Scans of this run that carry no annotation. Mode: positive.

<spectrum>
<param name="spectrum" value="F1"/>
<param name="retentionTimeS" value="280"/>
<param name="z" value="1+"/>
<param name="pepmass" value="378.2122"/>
<mz_values>95.102 99.104 101.022 111.095 113.051 115.119 123.116 141.124 157.055 171.213 181.206 248.125 290.099 318.250 343.226 359.341 360.271 361.149</mz_values>
<intensity_values>15 87 33 31 48 53 31 53 77 25 13 26 14 25 22 17 92 100</intensity_values>
</spectrum>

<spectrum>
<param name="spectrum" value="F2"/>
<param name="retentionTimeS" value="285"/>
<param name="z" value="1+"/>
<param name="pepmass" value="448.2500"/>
<mz_values>109.061 111.141 113.125 115.064 123.089 125.117 141.155 157.166 169.100 204.238 318.228 371.249 388.360 403.389 413.268 429.373 430.419 431.224</mz_values>
<intensity_values>15 10 15 19 23 10 15 16 26 9 34 16 9 10 38 14 26 100</intensity_values>
</spectrum>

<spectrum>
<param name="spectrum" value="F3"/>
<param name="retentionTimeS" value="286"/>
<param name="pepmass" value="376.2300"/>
<mz_values>95.125 97.071 99.037 109.061 111.129 115.096 123.103 127.096 141.188 157.070 169.157 171.061 215.127 299.250 316.335 341.211 358.397 359.247</mz_values>
<intensity_values>5 11 41 6 5 7 10 6 6 56 8 4 5 9 5 46 17 100</intensity_values>
</spectrum>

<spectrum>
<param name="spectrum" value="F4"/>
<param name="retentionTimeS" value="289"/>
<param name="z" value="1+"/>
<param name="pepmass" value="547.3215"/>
<mz_values>245.147 303.262 389.226 417.179 427.248 449.111 459.331 471.296 487.246 489.159 501.394 503.444 511.237 512.330 528.610 529.385 530.334 538.663</mz_values>
<intensity_values>7 7 8 23 8 7 11 9 24 15 10 9 15 29 25 100 53 13</intensity_values>
</spectrum>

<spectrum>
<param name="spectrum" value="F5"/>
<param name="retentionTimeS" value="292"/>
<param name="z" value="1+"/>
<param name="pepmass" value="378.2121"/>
<mz_values>97.106 99.040 111.068 113.063 115.142 131.072 141.177 155.149 157.130 195.138 248.190 257.122 316.274 342.180 343.179 359.416 360.347 361.171</mz_values>
<intensity_values>52 80 53 44 41 19 38 23 55 12 56 15 12 14 23 22 70 100</intensity_values>
</spectrum>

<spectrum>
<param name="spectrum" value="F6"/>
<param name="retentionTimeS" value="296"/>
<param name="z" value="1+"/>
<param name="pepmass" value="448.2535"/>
<mz_values>97.093 99.102 109.031 111.071 113.002 115.088 123.046 141.113 157.105 169.173 301.050 318.193 371.279 403.318 413.229 429.493 430.335 431.261</mz_values>
<intensity_values>14 16 15 11 14 19 13 13 21 35 10 32 19 12 40 11 30 100</intensity_values>
</spectrum>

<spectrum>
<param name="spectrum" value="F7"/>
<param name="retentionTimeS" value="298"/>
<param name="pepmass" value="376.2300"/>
<mz_values>97.096 99.042 109.102 111.094 113.081 115.058 123.166 125.115 141.101 157.021 169.028 171.037 299.189 316.215 341.136 357.248 358.374 359.189</mz_values>
<intensity_values>12 35 6 5 15 10 7 7 7 49 12 4 7 8 51 5 20 100</intensity_values>
</spectrum>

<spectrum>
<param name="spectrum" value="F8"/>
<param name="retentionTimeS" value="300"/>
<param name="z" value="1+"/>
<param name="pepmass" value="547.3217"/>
<mz_values>327.294 403.356 415.353 417.400 449.234 459.253 470.302 471.336 472.800 487.406 489.413 501.247 503.411 511.413 512.347 528.613 529.436 530.403</mz_values>
<intensity_values>9 8 11 32 8 17 9 14 7 18 15 8 12 12 23 34 100 65</intensity_values>
</spectrum>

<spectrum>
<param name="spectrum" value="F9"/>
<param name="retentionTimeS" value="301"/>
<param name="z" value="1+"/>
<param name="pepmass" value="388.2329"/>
<mz_values>109.118 123.156 132.158 169.200 219.165 279.136 299.307 311.153 315.228 329.273 331.222 343.330 345.341 347.295 353.301 354.275 371.266 372.267</mz_values>
<intensity_values>6 5 7 5 5 5 5 5 5 15 10 8 9 9 14 10 70 100</intensity_values>
</spectrum>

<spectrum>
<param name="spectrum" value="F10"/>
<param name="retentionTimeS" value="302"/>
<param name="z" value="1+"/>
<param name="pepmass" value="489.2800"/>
<mz_values>233.205 283.052 291.205 359.271 369.119 377.105 391.207 401.216 413.188 415.038 429.272 431.235 445.171 453.202 454.173 471.193 472.219 480.758</mz_values>
<intensity_values>7 7 7 12 11 8 7 10 8 9 19 18 11 10 14 100 92 42</intensity_values>
</spectrum>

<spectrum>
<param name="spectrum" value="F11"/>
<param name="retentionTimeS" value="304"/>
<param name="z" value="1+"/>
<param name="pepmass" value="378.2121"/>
<mz_values>96.975 99.043 101.047 111.064 113.015 115.023 123.148 139.136 141.061 142.161 157.092 171.006 248.166 318.122 327.088 343.195 360.023 361.097</mz_values>
<intensity_values>62 70 28 27 39 44 25 22 26 15 50 15 31 22 16 24 100 74</intensity_values>
</spectrum>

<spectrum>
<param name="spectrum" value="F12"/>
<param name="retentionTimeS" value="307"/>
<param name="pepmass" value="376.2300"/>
<mz_values>97.099 99.028 101.132 111.093 113.150 123.122 125.151 141.126 153.146 157.032 169.154 170.976 215.118 257.244 299.126 316.268 341.050 359.216</mz_values>
<intensity_values>11 42 6 7 12 7 5 6 5 64 11 5 4 5 12 6 56 100</intensity_values>
</spectrum>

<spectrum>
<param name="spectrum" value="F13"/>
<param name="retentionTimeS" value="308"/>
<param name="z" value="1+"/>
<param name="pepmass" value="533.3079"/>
<mz_values>286.878 343.218 345.265 403.197 419.251 435.143 445.204 457.375 459.360 473.228 475.295 487.206 489.199 497.530 498.318 515.256 516.308 524.826</mz_values>
<intensity_values>9 12 9 27 10 9 16 9 8 42 15 16 14 15 22 100 62 63</intensity_values>
</spectrum>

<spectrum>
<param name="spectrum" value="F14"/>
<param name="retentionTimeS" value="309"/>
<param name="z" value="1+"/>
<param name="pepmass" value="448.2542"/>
<mz_values>97.050 99.073 101.057 109.046 111.061 113.013 115.047 123.028 125.124 141.093 157.125 169.160 318.156 371.139 403.132 413.205 430.325 431.212</mz_values>
<intensity_values>16 18 11 13 11 16 18 17 12 11 16 19 31 16 21 52 31 100</intensity_values>
</spectrum>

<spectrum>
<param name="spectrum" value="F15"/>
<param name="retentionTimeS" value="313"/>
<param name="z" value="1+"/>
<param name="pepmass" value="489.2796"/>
<mz_values>269.258 283.191 359.201 373.252 401.287 413.297 415.404 427.348 429.290 431.367 443.361 453.348 454.262 470.226 471.331 472.374 480.824 489.273</mz_values>
<intensity_values>8 8 19 8 26 8 9 17 27 10 19 11 24 12 100 97 84 18</intensity_values>
</spectrum>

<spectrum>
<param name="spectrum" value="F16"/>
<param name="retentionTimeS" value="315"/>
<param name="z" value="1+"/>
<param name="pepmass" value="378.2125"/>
<mz_values>97.070 99.047 109.134 111.066 113.093 115.063 123.167 141.000 142.057 155.094 157.064 171.181 248.195 318.176 343.158 359.243 360.298 361.223</mz_values>
<intensity_values>56 56 21 22 32 40 38 35 15 14 67 18 33 38 25 31 97 100</intensity_values>
</spectrum>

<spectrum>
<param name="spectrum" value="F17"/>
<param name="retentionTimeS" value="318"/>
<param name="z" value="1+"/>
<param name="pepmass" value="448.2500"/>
<mz_values>97.061 99.033 109.057 113.037 115.075 123.060 124.948 156.991 169.094 204.160 229.191 318.224 371.220 403.284 413.104 429.344 430.480 431.215</mz_values>
<intensity_values>13 17 13 11 16 15 10 13 25 10 9 37 16 18 44 13 40 100</intensity_values>
</spectrum>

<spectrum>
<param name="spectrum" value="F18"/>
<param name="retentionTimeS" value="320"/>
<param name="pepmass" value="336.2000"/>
<mz_values>95.085 97.064 109.101 123.080 137.898 164.107 248.206 271.035 275.768 276.129 280.908 317.226 318.171 318.210</mz_values>
<intensity_values>40 71 57 75 28 59 40 34 29 43 27 25 48 100</intensity_values>
</spectrum>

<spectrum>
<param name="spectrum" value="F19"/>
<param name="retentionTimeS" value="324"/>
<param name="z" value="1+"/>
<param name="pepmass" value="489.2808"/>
<mz_values>123.083 255.210 283.182 305.233 357.184 359.243 375.282 401.300 429.373 431.244 443.401 445.093 453.248 454.276 470.521 471.343 472.251 480.835</mz_values>
<intensity_values>9 9 10 10 9 11 8 17 24 27 10 16 25 33 16 100 84 58</intensity_values>
</spectrum>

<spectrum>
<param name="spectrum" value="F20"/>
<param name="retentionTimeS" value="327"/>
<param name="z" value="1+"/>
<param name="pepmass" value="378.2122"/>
<mz_values>95.051 97.133 101.060 109.136 113.134 115.017 139.012 141.114 142.098 157.118 171.141 179.218 231.156 248.164 342.353 343.240 360.281 361.164</mz_values>
<intensity_values>23 50 23 20 43 61 16 35 16 82 16 16 22 38 17 30 100 96</intensity_values>
</spectrum>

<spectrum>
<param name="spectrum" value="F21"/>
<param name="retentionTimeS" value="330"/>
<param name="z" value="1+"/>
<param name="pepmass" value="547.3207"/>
<mz_values>303.269 403.352 417.280 443.203 447.342 449.058 459.265 470.306 485.413 487.190 489.412 501.546 503.303 511.339 512.376 528.694 529.487 530.461</mz_values>
<intensity_values>6 7 24 5 5 7 14 6 7 21 7 7 10 13 17 24 100 59</intensity_values>
</spectrum>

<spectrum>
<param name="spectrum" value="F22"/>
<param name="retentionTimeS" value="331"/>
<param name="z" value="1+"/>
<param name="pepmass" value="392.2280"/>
<mz_values>97.079 99.005 101.089 109.134 111.058 115.068 123.119 125.129 127.129 149.076 157.131 279.252 280.181 332.229 356.149 357.238 374.140 375.198</mz_values>
<intensity_values>17 26 10 10 9 12 15 10 10 18 27 11 16 11 10 38 63 100</intensity_values>
</spectrum>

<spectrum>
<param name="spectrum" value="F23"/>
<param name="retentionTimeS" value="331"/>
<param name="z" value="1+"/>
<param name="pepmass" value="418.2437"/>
<mz_values>90.044 95.085 97.065 99.044 103.924 109.101 111.045 123.080 124.966 137.858 137.932 149.024 182.929 196.151 243.742 298.673 401.305</mz_values>
<intensity_values>30 41 41 65 28 40 48 100 31 31 35 35 33 29 36 36 37</intensity_values>
</spectrum>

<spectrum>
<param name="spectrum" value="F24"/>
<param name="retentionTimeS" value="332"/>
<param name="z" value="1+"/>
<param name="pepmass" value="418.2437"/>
<mz_values>123.091 127.149 157.134 275.145 293.232 305.140 331.313 342.252 359.290 361.320 363.198 373.366 375.306 377.073 383.291 384.285 401.278 402.227</mz_values>
<intensity_values>6 11 6 15 8 6 7 6 16 6 10 11 9 7 9 11 100 35</intensity_values>
</spectrum>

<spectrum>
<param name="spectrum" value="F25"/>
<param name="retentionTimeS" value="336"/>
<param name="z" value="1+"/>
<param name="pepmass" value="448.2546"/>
<mz_values>97.057 99.048 109.082 111.085 113.089 115.108 123.008 125.111 141.094 157.098 169.095 318.142 371.191 403.282 413.213 429.263 430.364 431.204</mz_values>
<intensity_values>16 17 12 13 15 18 18 12 14 18 27 25 17 14 50 19 35 100</intensity_values>
</spectrum>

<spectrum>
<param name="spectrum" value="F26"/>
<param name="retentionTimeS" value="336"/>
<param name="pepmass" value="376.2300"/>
<mz_values>97.063 99.028 101.015 111.101 113.050 115.002 123.069 127.132 141.092 153.130 157.059 169.116 299.126 316.219 341.111 357.240 358.339 359.193</mz_values>
<intensity_values>15 34 6 9 9 7 9 6 6 5 49 10 13 9 43 5 19 100</intensity_values>
</spectrum>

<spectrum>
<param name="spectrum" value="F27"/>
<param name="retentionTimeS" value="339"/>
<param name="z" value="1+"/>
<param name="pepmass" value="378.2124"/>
<mz_values>97.019 99.076 101.044 111.067 113.088 115.134 123.143 141.167 157.046 159.092 248.256 287.119 318.186 327.183 343.239 359.278 360.264 361.210</mz_values>
<intensity_values>55 70 38 20 44 53 27 28 81 14 53 16 22 14 37 20 85 100</intensity_values>
</spectrum>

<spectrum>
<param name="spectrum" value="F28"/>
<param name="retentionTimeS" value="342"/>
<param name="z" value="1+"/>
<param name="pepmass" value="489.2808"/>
<mz_values>123.120 297.201 359.257 369.219 389.318 412.311 415.014 427.310 429.144 431.283 443.214 445.158 453.264 454.244 470.410 471.310 472.249 480.829</mz_values>
<intensity_values>6 6 10 6 7 6 9 8 19 14 8 7 14 14 14 100 58 50</intensity_values>
</spectrum>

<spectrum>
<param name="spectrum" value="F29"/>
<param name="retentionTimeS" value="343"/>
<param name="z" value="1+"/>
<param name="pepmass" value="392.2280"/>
<mz_values>97.064 99.065 109.121 113.080 115.123 123.125 127.070 149.085 150.010 157.010 171.139 262.163 280.225 341.129 357.001 373.277 374.303 375.229</mz_values>
<intensity_values>23 24 12 21 14 13 12 22 11 27 12 10 18 11 49 21 59 100</intensity_values>
</spectrum>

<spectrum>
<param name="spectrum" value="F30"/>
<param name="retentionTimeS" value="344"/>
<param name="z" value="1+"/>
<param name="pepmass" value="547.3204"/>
<mz_values>341.286 375.140 417.250 431.226 433.153 447.156 459.140 471.565 487.227 488.510 489.319 503.518 511.167 512.218 528.577 529.389 530.313 538.578</mz_values>
<intensity_values>5 5 23 6 5 7 13 8 18 5 13 7 6 23 23 100 49 7</intensity_values>
</spectrum>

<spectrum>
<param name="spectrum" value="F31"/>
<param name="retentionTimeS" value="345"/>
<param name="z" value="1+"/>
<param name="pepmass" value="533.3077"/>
<mz_values>269.135 363.247 374.906 403.303 433.227 435.181 445.308 456.193 459.333 473.142 475.229 487.377 497.266 498.323 515.222 516.252 521.885 524.895</mz_values>
<intensity_values>10 8 9 18 9 10 11 10 10 35 22 10 19 22 100 61 8 29</intensity_values>
</spectrum>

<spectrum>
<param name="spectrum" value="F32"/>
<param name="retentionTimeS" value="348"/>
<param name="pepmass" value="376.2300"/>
<mz_values>97.069 99.033 101.021 109.127 111.051 113.070 123.040 141.121 157.087 169.172 299.254 301.149 313.239 316.187 341.158 357.356 358.311 359.186</mz_values>
<intensity_values>11 35 6 4 6 11 6 5 48 8 5 4 5 5 36 7 16 100</intensity_values>
</spectrum>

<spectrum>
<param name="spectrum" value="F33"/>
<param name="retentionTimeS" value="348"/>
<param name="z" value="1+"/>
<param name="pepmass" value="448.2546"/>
<mz_values>99.084 109.036 112.990 115.122 123.056 127.136 141.117 157.029 168.999 186.947 204.075 318.131 371.277 403.303 413.215 429.238 430.316 431.158</mz_values>
<intensity_values>17 11 12 12 14 7 11 13 24 8 7 30 9 14 31 14 34 100</intensity_values>
</spectrum>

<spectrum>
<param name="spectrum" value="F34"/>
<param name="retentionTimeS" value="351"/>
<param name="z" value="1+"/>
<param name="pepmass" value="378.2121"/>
<mz_values>95.119 97.043 99.032 101.127 111.095 113.031 115.090 131.062 141.097 142.160 157.117 248.182 290.204 315.164 318.102 343.206 360.131 361.125</mz_values>
<intensity_values>32 44 70 16 37 39 38 17 38 13 58 37 11 15 19 30 80 100</intensity_values>
</spectrum>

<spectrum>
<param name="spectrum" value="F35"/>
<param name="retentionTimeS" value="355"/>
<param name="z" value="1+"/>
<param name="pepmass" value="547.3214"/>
<mz_values>123.054 417.337 447.273 459.336 469.326 471.403 473.071 487.233 489.349 501.463 502.677 503.375 511.339 512.383 528.439 529.341 530.324 538.462</mz_values>
<intensity_values>5 18 5 7 5 5 7 14 10 10 5 6 7 15 19 100 63 11</intensity_values>
</spectrum>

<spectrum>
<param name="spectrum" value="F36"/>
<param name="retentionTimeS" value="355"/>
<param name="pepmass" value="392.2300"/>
<mz_values>97.128 99.050 113.109 115.030 123.100 149.027 150.129 157.141 262.228 279.175 280.231 329.231 332.298 341.258 357.276 373.422 374.286 375.169</mz_values>
<intensity_values>21 30 29 16 14 24 14 30 11 15 11 12 11 14 35 24 63 100</intensity_values>
</spectrum>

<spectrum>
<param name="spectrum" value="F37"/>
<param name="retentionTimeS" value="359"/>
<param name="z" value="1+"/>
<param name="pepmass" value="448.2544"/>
<mz_values>99.041 101.033 109.141 113.092 115.045 123.055 139.127 141.035 157.167 169.107 204.113 318.181 371.229 403.102 413.169 429.363 430.306 431.198</mz_values>
<intensity_values>19 11 12 15 17 15 11 13 18 28 9 30 13 17 35 12 36 100</intensity_values>
</spectrum>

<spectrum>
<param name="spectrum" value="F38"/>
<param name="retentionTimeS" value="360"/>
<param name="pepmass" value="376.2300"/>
<mz_values>97.113 99.042 101.133 109.118 111.114 113.083 115.068 123.069 125.044 157.030 169.056 215.191 299.139 316.132 341.048 357.278 358.427 359.178</mz_values>
<intensity_values>12 37 4 5 4 10 7 7 4 54 7 4 7 7 44 6 16 100</intensity_values>
</spectrum>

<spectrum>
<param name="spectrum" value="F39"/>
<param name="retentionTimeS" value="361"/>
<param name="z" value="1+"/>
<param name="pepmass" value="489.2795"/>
<mz_values>269.103 299.139 317.278 359.248 401.222 412.274 413.262 415.118 429.320 431.281 433.275 443.295 445.282 453.380 454.319 471.368 472.291 480.869</mz_values>
<intensity_values>6 5 5 6 8 5 7 6 24 12 6 8 10 17 18 100 70 50</intensity_values>
</spectrum>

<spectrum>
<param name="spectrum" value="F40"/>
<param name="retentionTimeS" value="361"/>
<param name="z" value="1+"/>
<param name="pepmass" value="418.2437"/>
<mz_values>97.064 99.044 107.086 109.101 123.081 123.117 149.023 149.132 193.085 205.122 307.110 316.027 331.298 358.227 359.175 360.901 401.303</mz_values>
<intensity_values>63 50 31 60 85 37 42 36 36 40 71 34 64 35 39 31 100</intensity_values>
</spectrum>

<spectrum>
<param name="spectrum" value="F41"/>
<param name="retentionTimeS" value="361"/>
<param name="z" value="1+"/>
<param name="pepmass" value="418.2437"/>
<mz_values>149.051 195.147 275.243 293.196 317.353 331.305 342.276 359.244 361.175 363.218 373.338 375.338 377.371 383.170 384.269 401.267 402.289 410.921</mz_values>
<intensity_values>8 6 9 11 6 12 6 20 12 49 10 7 6 13 11 100 48 10</intensity_values>
</spectrum>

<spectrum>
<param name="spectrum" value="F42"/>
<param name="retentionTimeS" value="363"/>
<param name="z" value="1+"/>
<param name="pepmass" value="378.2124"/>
<mz_values>85.082 95.129 97.103 99.027 101.110 111.132 115.048 123.067 137.143 141.161 155.091 157.084 248.219 318.082 327.206 343.127 360.053 361.165</mz_values>
<intensity_values>12 15 42 61 19 19 34 51 11 26 12 52 29 27 12 28 89 100</intensity_values>
</spectrum>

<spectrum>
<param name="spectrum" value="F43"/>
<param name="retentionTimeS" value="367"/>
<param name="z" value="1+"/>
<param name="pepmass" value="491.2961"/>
<mz_values>109.070 111.115 115.111 123.143 139.158 157.152 248.111 362.338 404.394 415.085 429.405 432.339 439.255 457.337 473.310 474.379 475.251 483.891</mz_values>
<intensity_values>10 14 11 29 16 20 11 42 11 18 12 31 12 36 41 100 94 12</intensity_values>
</spectrum>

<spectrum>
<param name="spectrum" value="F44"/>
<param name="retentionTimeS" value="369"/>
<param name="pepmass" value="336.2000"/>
<mz_values>99.066 101.093 109.141 111.113 113.130 123.108 127.115 157.124 196.144 219.129 248.207 276.321 278.223 290.281 301.322 317.110 318.314 319.247</mz_values>
<intensity_values>13 17 7 6 13 17 7 9 6 6 8 11 10 6 15 7 100 52</intensity_values>
</spectrum>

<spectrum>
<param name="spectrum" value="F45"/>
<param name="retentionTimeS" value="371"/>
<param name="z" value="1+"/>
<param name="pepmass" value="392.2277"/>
<mz_values>97.116 99.082 113.127 115.058 123.120 125.078 148.964 149.981 157.059 262.160 279.201 280.232 329.226 341.210 357.289 373.294 374.290 375.142</mz_values>
<intensity_values>14 28 28 15 15 13 35 17 35 14 14 26 13 16 31 33 83 100</intensity_values>
</spectrum>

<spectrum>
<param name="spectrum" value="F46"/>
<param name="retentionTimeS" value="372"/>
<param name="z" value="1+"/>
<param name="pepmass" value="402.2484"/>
<mz_values>213.124 269.215 273.111 283.298 284.326 327.883 329.168 343.048 345.311 357.319 361.265 368.316 375.429 384.298 385.328 386.277</mz_values>
<intensity_values>2 3 9 14 3 2 100 4 3 3 8 2 2 3 22 14</intensity_values>
</spectrum>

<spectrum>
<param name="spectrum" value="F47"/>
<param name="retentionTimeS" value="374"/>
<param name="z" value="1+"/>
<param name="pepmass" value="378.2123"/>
<mz_values>95.112 97.110 99.081 101.094 113.128 115.049 123.069 141.074 142.132 157.115 231.167 248.084 318.212 342.375 343.271 359.319 360.326 361.220</mz_values>
<intensity_values>16 51 58 35 22 48 32 27 16 57 13 35 27 11 20 21 100 75</intensity_values>
</spectrum>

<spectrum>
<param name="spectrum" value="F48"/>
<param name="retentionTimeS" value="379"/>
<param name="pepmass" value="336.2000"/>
<mz_values>97.065 99.044 101.059 109.101 123.080 125.096 141.092 204.139 233.037 306.962 318.210 318.251 318.286</mz_values>
<intensity_values>69 57 57 63 66 50 57 62 40 43 98 100 44</intensity_values>
</spectrum>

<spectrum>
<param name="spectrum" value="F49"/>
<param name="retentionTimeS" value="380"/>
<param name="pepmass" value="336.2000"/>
<mz_values>97.087 99.046 101.020 113.124 115.046 123.118 131.087 137.148 157.124 180.110 206.141 216.196 276.193 285.323 300.198 301.081 318.100 319.226</mz_values>
<intensity_values>17 12 9 7 14 10 7 7 16 7 6 7 21 7 10 29 100 73</intensity_values>
</spectrum>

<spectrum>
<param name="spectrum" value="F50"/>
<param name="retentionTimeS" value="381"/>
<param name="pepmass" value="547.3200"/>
<mz_values>373.225 403.311 417.340 433.329 459.412 471.340 473.364 485.461 487.227 489.231 501.448 503.405 511.428 512.308 528.726 529.403 530.326 538.208</mz_values>
<intensity_values>4 5 15 5 5 6 5 5 23 11 8 6 12 11 28 100 69 10</intensity_values>
</spectrum>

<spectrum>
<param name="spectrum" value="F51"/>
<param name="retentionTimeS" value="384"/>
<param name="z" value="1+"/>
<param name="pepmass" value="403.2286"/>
<mz_values>217.034 269.126 273.156 283.341 327.408 329.109 329.834 357.327 361.266 367.272 384.330 385.309 386.188</mz_values>
<intensity_values>2 3 9 13 3 100 2 3 10 2 3 18 15</intensity_values>
</spectrum>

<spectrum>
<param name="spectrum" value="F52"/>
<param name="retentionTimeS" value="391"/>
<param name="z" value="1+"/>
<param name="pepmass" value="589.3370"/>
<mz_values>195.103 273.051 369.247 385.266 403.213 457.205 459.282 501.360 513.348 515.235 517.658 529.180 531.362 545.423 553.331 554.343 571.259 572.379</mz_values>
<intensity_values>9 8 9 10 8 8 29 17 12 13 10 33 22 19 19 24 100 37</intensity_values>
</spectrum>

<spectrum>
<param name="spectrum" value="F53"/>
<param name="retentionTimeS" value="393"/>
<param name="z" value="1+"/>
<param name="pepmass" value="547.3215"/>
<mz_values>133.086 347.247 417.293 433.117 459.355 470.331 471.388 473.442 487.365 488.532 489.364 501.501 503.395 511.467 512.334 528.543 529.449 530.373</mz_values>
<intensity_values>4 6 11 4 9 4 4 5 13 4 7 5 4 10 9 21 100 52</intensity_values>
</spectrum>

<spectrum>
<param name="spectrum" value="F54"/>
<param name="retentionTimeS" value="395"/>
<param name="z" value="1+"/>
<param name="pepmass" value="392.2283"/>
<mz_values>111.130 113.052 115.143 127.084 149.109 150.102 157.021 166.987 227.168 279.171 280.190 329.175 332.264 341.284 357.190 373.334 374.285 375.175</mz_values>
<intensity_values>15 28 11 14 31 17 16 15 10 12 28 10 13 12 24 18 81 100</intensity_values>
</spectrum>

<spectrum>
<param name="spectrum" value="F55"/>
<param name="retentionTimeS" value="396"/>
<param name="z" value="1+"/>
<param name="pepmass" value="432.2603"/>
<mz_values>97.011 99.098 109.064 111.133 113.066 123.141 127.074 157.121 171.153 302.173 311.242 312.288 355.224 381.284 397.167 413.336 414.501 415.230</mz_values>
<intensity_values>2 4 2 2 5 2 2 3 2 3 2 4 3 4 15 4 15 100</intensity_values>
</spectrum>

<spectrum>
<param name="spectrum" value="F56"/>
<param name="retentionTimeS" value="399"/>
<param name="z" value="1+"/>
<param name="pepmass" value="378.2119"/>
<mz_values>95.093 99.101 111.041 113.111 115.046 123.118 133.091 137.092 139.162 141.116 157.091 159.106 237.129 248.168 317.972 343.353 360.326 361.198</mz_values>
<intensity_values>24 64 20 40 40 39 13 22 15 26 47 16 17 39 23 34 94 100</intensity_values>
</spectrum>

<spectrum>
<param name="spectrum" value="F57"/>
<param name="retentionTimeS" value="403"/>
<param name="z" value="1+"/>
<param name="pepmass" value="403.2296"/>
<mz_values>269.005 273.108 283.285 284.326 328.042 329.127 343.315 357.293 361.227 367.242 385.309 386.239</mz_values>
<intensity_values>4 10 14 5 7 100 3 2 15 3 16 13</intensity_values>
</spectrum>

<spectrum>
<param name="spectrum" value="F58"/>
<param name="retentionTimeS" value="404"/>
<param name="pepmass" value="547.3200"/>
<mz_values>122.963 305.182 373.312 417.226 443.398 459.331 471.277 485.363 487.269 489.318 500.900 511.240 512.285 528.681 529.435 530.355 531.161 538.276</mz_values>
<intensity_values>4 4 4 13 4 8 5 6 14 8 5 13 11 18 100 69 4 7</intensity_values>
</spectrum>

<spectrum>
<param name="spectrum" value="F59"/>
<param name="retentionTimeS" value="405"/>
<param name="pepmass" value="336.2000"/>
<mz_values>95.085 97.065 117.131 123.080 127.078 138.090 149.131 204.139 276.122 312.781 318.208 318.240 319.299</mz_values>
<intensity_values>41 71 33 68 38 43 35 57 38 32 100 75 43</intensity_values>
</spectrum>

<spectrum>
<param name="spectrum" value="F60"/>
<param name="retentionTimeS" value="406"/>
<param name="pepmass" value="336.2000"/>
<mz_values>99.121 115.149 137.155 173.207 191.206 196.195 222.167 224.185 248.069 276.259 278.146 285.139 292.175 294.256 300.257 301.357 318.174 319.223</mz_values>
<intensity_values>7 11 11 7 9 9 8 7 6 13 17 11 7 6 20 22 100 69</intensity_values>
</spectrum>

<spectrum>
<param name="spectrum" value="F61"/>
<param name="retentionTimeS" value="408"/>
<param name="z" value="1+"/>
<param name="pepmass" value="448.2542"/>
<mz_values>97.136 99.119 109.143 111.139 113.128 115.037 123.047 157.175 169.084 318.229 371.235 403.174 412.125 413.295 429.387 430.508 431.232 439.837</mz_values>
<intensity_values>12 24 16 17 15 22 14 18 31 32 22 28 12 42 27 65 100 17</intensity_values>
</spectrum>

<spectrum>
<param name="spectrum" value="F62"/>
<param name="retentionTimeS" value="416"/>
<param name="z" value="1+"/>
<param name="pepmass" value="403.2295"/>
<mz_values>269.102 273.065 283.271 284.318 329.089 343.212 361.237 384.455 385.328 386.260</mz_values>
<intensity_values>4 9 22 4 100 2 9 3 16 10</intensity_values>
</spectrum>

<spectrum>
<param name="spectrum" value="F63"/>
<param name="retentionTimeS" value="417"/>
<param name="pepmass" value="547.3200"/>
<mz_values>347.399 417.341 433.333 459.267 471.269 473.289 484.361 486.569 487.370 489.344 501.172 503.387 511.447 512.389 528.560 529.382 530.345 538.756</mz_values>
<intensity_values>3 8 3 10 4 3 4 5 8 7 4 7 5 9 15 100 59 4</intensity_values>
</spectrum>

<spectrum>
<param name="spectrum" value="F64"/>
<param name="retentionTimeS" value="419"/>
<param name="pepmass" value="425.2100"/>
<mz_values>123.080 181.066 237.069 239.074 267.167 281.235 295.063 325.256 337.174 351.186 365.179 367.231 379.334 381.227 389.207 406.371 407.270 408.291</mz_values>
<intensity_values>10 10 11 10 8 9 22 7 14 9 89 12 18 8 26 17 100 32</intensity_values>
</spectrum>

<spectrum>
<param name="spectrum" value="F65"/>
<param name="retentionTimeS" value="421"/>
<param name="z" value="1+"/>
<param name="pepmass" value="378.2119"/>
<mz_values>97.109 99.065 113.130 115.111 123.114 125.159 139.117 141.049 157.123 170.839 195.211 248.139 311.296 318.093 342.317 343.247 360.409 361.256</mz_values>
<intensity_values>45 71 37 29 31 9 12 32 60 10 17 33 9 50 9 15 57 100</intensity_values>
</spectrum>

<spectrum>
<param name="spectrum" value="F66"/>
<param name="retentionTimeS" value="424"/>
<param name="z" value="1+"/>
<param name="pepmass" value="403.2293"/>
<mz_values>217.091 269.115 272.973 283.283 284.296 327.916 329.119 343.208 345.425 357.179 361.202 384.325 385.271 386.259</mz_values>
<intensity_values>2 6 11 35 7 4 100 3 2 2 10 2 18 9</intensity_values>
</spectrum>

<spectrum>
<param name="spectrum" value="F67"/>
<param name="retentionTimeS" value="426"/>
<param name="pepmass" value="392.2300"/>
<mz_values>97.108 99.114 113.078 123.142 141.035 149.039 149.988 157.137 169.155 262.228 279.272 280.184 332.033 356.271 357.236 373.427 374.302 375.223</mz_values>
<intensity_values>18 23 38 13 13 34 17 22 11 13 19 34 15 13 54 28 73 100</intensity_values>
</spectrum>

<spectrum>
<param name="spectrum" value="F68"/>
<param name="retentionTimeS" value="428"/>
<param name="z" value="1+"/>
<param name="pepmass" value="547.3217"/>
<mz_values>285.178 303.137 343.315 361.202 403.286 405.163 415.341 417.329 447.340 459.313 487.340 489.317 501.468 503.397 511.358 512.417 529.303 530.363</mz_values>
<intensity_values>2 3 3 3 3 2 2 7 3 7 9 7 5 6 9 5 100 45</intensity_values>
</spectrum>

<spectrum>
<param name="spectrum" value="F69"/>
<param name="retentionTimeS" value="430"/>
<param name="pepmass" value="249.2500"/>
<mz_values>118.134 123.129 132.096 187.197 189.180 191.161 203.153 207.190 213.235 231.122</mz_values>
<intensity_values>28 3 100 2 2 5 5 4 3 25</intensity_values>
</spectrum>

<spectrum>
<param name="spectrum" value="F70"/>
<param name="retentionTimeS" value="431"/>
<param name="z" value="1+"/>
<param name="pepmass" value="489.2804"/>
<mz_values>123.108 317.103 319.092 357.397 359.209 377.202 389.346 401.363 429.181 431.164 443.339 445.201 453.343 454.291 470.349 471.320 472.226 480.785</mz_values>
<intensity_values>8 6 7 7 11 16 7 19 20 24 8 12 15 16 20 100 68 71</intensity_values>
</spectrum>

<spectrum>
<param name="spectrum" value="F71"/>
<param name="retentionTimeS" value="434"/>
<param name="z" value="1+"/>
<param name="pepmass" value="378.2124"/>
<mz_values>97.072 99.070 101.076 111.044 113.091 115.058 123.122 141.155 155.075 157.124 171.128 181.073 248.137 318.210 343.311 359.381 360.318 361.249</mz_values>
<intensity_values>31 56 23 15 24 39 29 21 17 49 13 14 36 21 21 18 100 97</intensity_values>
</spectrum>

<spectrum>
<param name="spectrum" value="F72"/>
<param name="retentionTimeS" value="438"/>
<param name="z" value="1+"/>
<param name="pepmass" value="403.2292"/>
<mz_values>129.018 139.002 185.081 283.263 284.267 384.229</mz_values>
<intensity_values>6 2 6 100 25 6</intensity_values>
</spectrum>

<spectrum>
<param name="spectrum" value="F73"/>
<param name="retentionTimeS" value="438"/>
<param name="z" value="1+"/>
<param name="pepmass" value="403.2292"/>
<mz_values>269.145 273.135 283.250 284.317 327.746 329.107 357.245 361.247 368.223 385.207 386.175</mz_values>
<intensity_values>3 8 58 13 2 100 3 12 3 20 11</intensity_values>
</spectrum>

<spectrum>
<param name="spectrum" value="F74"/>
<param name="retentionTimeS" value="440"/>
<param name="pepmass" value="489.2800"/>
<mz_values>107.084 109.101 123.041 123.118 133.085 137.058 153.055 155.149 175.055 177.111 191.178 193.082 267.200 273.714 321.177 335.117 401.332 471.343</mz_values>
<intensity_values>39 45 99 53 100 37 27 35 36 28 38 34 32 29 29 71 46 55</intensity_values>
</spectrum>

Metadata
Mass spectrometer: LTQ Velos ETD
Sample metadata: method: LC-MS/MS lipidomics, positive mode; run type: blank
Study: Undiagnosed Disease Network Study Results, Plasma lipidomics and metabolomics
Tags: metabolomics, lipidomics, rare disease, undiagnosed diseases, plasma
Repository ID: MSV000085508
